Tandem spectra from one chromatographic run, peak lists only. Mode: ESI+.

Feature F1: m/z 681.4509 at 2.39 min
| m/z | rel. int. |
|---|---|
| 508.3328 | 999 |
| 681.4510 | 841 |
| 335.2124 | 269 |
| 387.2824 | 106 |
| 327.2258 | 64 |

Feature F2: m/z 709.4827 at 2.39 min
| m/z | rel. int. |
|---|---|
| 709.4818 | 999 |
| 347.2473 | 277 |
| 174.1272 | 171 |
| 536.3665 | 20 |
| 589.4814 | 15 |
| 387.2798 | 15 |
| 403.2783 | 13 |

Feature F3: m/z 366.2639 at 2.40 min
| m/z | rel. int. |
|---|---|
| 88.1125 | 999 |
| 366.2644 | 581 |
| 306.2384 | 345 |
| 325.2042 | 191 |
| 348.2473 | 52 |
| 88.0790 | 41 |

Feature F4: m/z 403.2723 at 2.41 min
| m/z | rel. int. |
|---|---|
| 403.2755 | 999 |
| 321.2103 | 836 |
| 343.1996 | 424 |
| 385.2617 | 80 |
| 214.1600 | 73 |
| 362.2339 | 61 |
| 355.2174 | 42 |
| 199.1360 | 41 |

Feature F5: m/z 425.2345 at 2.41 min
| m/z | rel. int. |
|---|---|
| 425.2366 | 999 |
| 305.2304 | 908 |
| 365.2530 | 196 |
| 365.2921 | 163 |
| 324.2198 | 160 |
| 407.3693 | 48 |
| 343.2044 | 39 |
| 323.2399 | 37 |

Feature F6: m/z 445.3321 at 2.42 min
| m/z | rel. int. |
|---|---|
| 445.3296 | 999 |
| 387.2775 | 418 |
| 325.2061 | 218 |
| 174.1266 | 205 |
| 385.2683 | 190 |
| 214.1587 | 176 |
| 59.0620 | 142 |
| 385.2268 | 54 |
| 404.2186 | 51 |
| 272.1996 | 48 |
| 199.1355 | 43 |
| 355.2161 | 43 |
| 427.3231 | 35 |
| 427.3091 | 23 |
| 357.2291 | 23 |
| 272.2403 | 19 |

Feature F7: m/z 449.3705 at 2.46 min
| m/z | rel. int. |
|---|---|
| 449.3666 | 999 |
| 329.1997 | 108 |
| 59.0627 | 71 |
| 324.3322 | 62 |
| 391.3666 | 52 |
| 346.3156 | 38 |
| 346.2949 | 28 |
| 389.2360 | 25 |
| 321.2059 | 14 |
| 306.2314 | 9 |
| 126.0583 | 9 |
| 432.3402 | 8 |
| 389.3154 | 5 |

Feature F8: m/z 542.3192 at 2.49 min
| m/z | rel. int. |
|---|---|
| 483.2480 | 999 |
| 481.2127 | 885 |
| 337.2702 | 225 |
| 146.9821 | 213 |
| 508.1776 | 200 |
| 504.2794 | 111 |
| 321.2123 | 84 |
| 525.4197 | 78 |
| 441.1601 | 77 |
| 540.6143 | 73 |
| 359.2492 | 59 |
| 507.3242 | 59 |
| 104.1036 | 51 |
| 524.3840 | 48 |
| 484.3539 | 46 |

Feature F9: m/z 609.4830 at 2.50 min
| m/z | rel. int. |
|---|---|
| 327.2259 | 999 |
| 609.4769 | 356 |
| 551.3873 | 41 |

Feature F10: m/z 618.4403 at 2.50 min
| m/z | rel. int. |
|---|---|
| 618.4378 | 999 |
| 347.2496 | 207 |
| 174.1266 | 205 |
| 272.2011 | 169 |
| 336.1866 | 81 |
| 445.3312 | 60 |
| 459.2152 | 32 |
| 214.1599 | 27 |
| 520.2669 | 23 |
| 557.2029 | 20 |
| 558.2350 | 18 |
| 387.2847 | 17 |
| 557.1896 | 14 |
| 387.2685 | 14 |
| 560.4006 | 12 |
| 558.3662 | 12 |
| 557.1602 | 11 |
| 232.1730 | 11 |
| 601.4221 | 8 |
| 600.3659 | 8 |

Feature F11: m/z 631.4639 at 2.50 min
| m/z | rel. int. |
|---|---|
| 631.4629 | 999 |
| 327.2245 | 370 |
| 546.3532 | 18 |

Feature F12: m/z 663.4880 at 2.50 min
| m/z | rel. int. |
|---|---|
| 321.2093 | 999 |
| 603.4633 | 952 |
| 381.2308 | 69 |

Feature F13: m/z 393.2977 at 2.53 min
| m/z | rel. int. |
|---|---|
| 393.2964 | 999 |
| 149.0234 | 31 |
| 150.0260 | 30 |
| 327.2209 | 24 |
| 376.2617 | 23 |
| 151.0227 | 17 |
| 375.2171 | 16 |
| 174.1253 | 13 |
| 358.3057 | 13 |
| 376.3293 | 10 |
| 361.2599 | 10 |
| 335.3049 | 6 |

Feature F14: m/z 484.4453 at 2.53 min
| m/z | rel. int. |
|---|---|
| 308.2939 | 999 |
| 484.4474 | 968 |
| 343.3120 | 861 |
| 466.3223 | 426 |
| 395.3662 | 316 |
| 341.3062 | 248 |
| 342.3115 | 143 |
| 116.1061 | 128 |
| 423.2774 | 95 |
| 310.3131 | 52 |

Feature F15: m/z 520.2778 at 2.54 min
| m/z | rel. int. |
|---|---|
| 347.2487 | 999 |
| 520.2758 | 543 |
| 214.1586 | 204 |
| 387.2804 | 105 |
| 134.0957 | 100 |
| 199.1348 | 63 |
| 505.3410 | 56 |
| 307.2177 | 51 |
| 459.2206 | 51 |

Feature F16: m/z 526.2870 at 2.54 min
| m/z | rel. int. |
|---|---|
| 526.2872 | 999 |
| 465.2355 | 316 |
| 184.0735 | 111 |
| 508.3698 | 88 |
| 185.0759 | 51 |
| 214.1590 | 48 |
| 186.0765 | 32 |
| 352.2614 | 29 |
| 167.9793 | 27 |
| 387.2878 | 27 |
| 104.1070 | 27 |
| 353.2650 | 26 |
| 215.1610 | 21 |
| 388.2840 | 21 |
| 198.0890 | 16 |
| 491.0479 | 14 |
| 406.1814 | 13 |
| 491.3710 | 13 |

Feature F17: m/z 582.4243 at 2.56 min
| m/z | rel. int. |
|---|---|
| 524.3723 | 999 |
| 300.2912 | 310 |
| 582.4283 | 263 |
| 184.0736 | 72 |
| 506.3688 | 47 |

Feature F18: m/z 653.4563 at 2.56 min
| m/z | rel. int. |
|---|---|
| 480.3398 | 999 |
| 307.2177 | 753 |
| 387.2807 | 467 |
| 653.4603 | 424 |
| 560.4016 | 62 |

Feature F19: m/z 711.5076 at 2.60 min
| m/z | rel. int. |
|---|---|
| 480.3363 | 999 |
| 653.4562 | 658 |
| 711.5070 | 573 |
| 387.2784 | 458 |
| 307.2162 | 368 |
| 651.4885 | 172 |
| 560.4016 | 54 |

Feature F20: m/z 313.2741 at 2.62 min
| m/z | rel. int. |
|---|---|
| 149.0228 | 999 |
| 91.0547 | 687 |
| 313.2704 | 508 |
| 205.0879 | 287 |
| 295.3018 | 114 |
| 65.0390 | 42 |
| 121.0308 | 41 |

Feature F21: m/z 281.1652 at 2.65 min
| m/z | rel. int. |
|---|---|
| 151.0284 | 999 |
| 150.0269 | 870 |
| 149.0236 | 567 |
| 281.1666 | 271 |
| 207.0942 | 177 |
| 206.0876 | 72 |
| 122.0312 | 45 |
| 123.0346 | 42 |

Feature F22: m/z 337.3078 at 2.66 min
| m/z | rel. int. |
|---|---|
| 59.0630 | 999 |

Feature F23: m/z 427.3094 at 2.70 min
| m/z | rel. int. |
|---|---|
| 427.3118 | 999 |
| 214.1568 | 224 |
| 199.1385 | 27 |
| 397.2801 | 22 |
| 412.2880 | 21 |
| 397.2600 | 19 |
| 275.1627 | 19 |
| 198.1253 | 18 |
| 254.1870 | 18 |
| 311.3107 | 13 |
| 411.2888 | 11 |
| 356.8756 | 11 |
| 355.2137 | 11 |
| 185.1205 | 10 |

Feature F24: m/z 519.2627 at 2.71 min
| m/z | rel. int. |
|---|---|
| 504.3380 | 999 |
| 174.1275 | 664 |
| 519.2646 | 659 |
| 331.2173 | 77 |

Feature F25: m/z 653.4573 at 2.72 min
| m/z | rel. int. |
|---|---|
| 480.3374 | 999 |
| 653.4521 | 430 |
| 387.2769 | 316 |
| 307.2172 | 276 |
| 560.4012 | 75 |

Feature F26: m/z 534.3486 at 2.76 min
| m/z | rel. int. |
|---|---|
| 534.3494 | 999 |
| 478.2839 | 360 |
| 174.1263 | 210 |
| 463.2584 | 143 |
| 256.2642 | 56 |
| 347.2462 | 51 |
| 265.1335 | 49 |
| 361.2285 | 44 |
| 504.3059 | 30 |
| 361.2587 | 27 |
| 517.3262 | 22 |
| 305.1679 | 20 |

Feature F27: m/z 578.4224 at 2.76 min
| m/z | rel. int. |
|---|---|
| 347.2487 | 999 |
| 174.1271 | 726 |
| 520.3710 | 591 |
| 578.4194 | 242 |

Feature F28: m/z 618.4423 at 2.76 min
| m/z | rel. int. |
|---|---|
| 618.4424 | 999 |
| 387.2798 | 662 |
| 272.2010 | 328 |
| 445.3221 | 279 |
| 560.3997 | 77 |
| 214.1577 | 39 |

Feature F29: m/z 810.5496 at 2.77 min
| m/z | rel. int. |
|---|---|
| 810.5452 | 999 |
| 544.3648 | 306 |
| 480.3395 | 130 |
| 307.2160 | 130 |
| 717.4976 | 13 |

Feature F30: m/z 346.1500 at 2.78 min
| m/z | rel. int. |
|---|---|
| 331.2170 | 999 |
| 329.0060 | 370 |
| 98.9850 | 184 |
| 252.9969 | 139 |
| 286.1660 | 105 |
| 297.2541 | 95 |
| 134.0942 | 94 |
| 238.1546 | 90 |
| 289.1740 | 86 |
| 174.9913 | 81 |
| 329.2655 | 74 |
| 174.1264 | 67 |
| 176.9943 | 61 |
| 311.1983 | 57 |
| 237.1468 | 53 |
| 198.1206 | 48 |
| 268.2967 | 45 |
| 297.2415 | 44 |
| 247.1272 | 43 |
| 311.2830 | 40 |

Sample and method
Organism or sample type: Aedes albopictus
Material: eggs
Time: 11 days post-oviposition
Method: QTOF positive mode
Treatment: long day photoperiod (16h light:8h dark), non-diapause
Project: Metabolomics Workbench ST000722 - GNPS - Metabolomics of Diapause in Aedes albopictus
